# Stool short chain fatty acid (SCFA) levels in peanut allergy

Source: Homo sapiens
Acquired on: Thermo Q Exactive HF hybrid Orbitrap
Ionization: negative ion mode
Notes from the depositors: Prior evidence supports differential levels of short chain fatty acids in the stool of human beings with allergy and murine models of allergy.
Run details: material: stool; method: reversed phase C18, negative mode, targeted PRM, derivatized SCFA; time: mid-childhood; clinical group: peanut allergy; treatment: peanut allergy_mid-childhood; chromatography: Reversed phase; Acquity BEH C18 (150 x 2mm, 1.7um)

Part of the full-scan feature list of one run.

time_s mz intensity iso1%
583 161.0653 3.3e4 -
584 173.9254 2.7e4 -
586 199.0834 4.4e4 -
586 332.1115 4.3e4 -
586 261.0894 4.3e4 -
586 367.1274 4.3e4 -
586 244.1031 4.3e4 -
586 151.0252 4.2e4 -
586 174.0858 3.5e4 -
586 349.1170 4.4e4 -
586 334.1170 4.1e4 -
586 212.9826 4.1e4 -
587 254.0897 4.4e4 -
587 170.0352 4.3e4 -
587 380.1591 4.1e4 -
587 329.1368 4.0e4 -
587 153.0489 4.0e4 -
587 180.0883 4.0e4 -
587 378.1435 4.5e4 -
587 209.0828 4.4e4 -
587 346.1271 4.2e4 -
587 201.0969 3.9e4 -
588 189.0605 4.4e4 -
588 154.0248 4.0e4 -
588 172.0720 3.7e4 -
589 176.0224 3.8e4 -
589 164.9561 3.6e4 -
589 166.9235 3.5e4 -
589 213.0536 4.2e4 -
590 261.0741 4.1e4 -
590 499.2932 3.9e4 -
590 233.9305 3.5e4 -
591 188.0226 4.3e4 -
591 265.1057 4.1e4 -
591 185.0656 3.9e4 -
591 263.0788 3.8e4 -
591 308.0904 3.6e4 -
591 231.0631 3.6e4 -
591 381.1433 4.4e4 -
591 281.0898 3.6e4 -
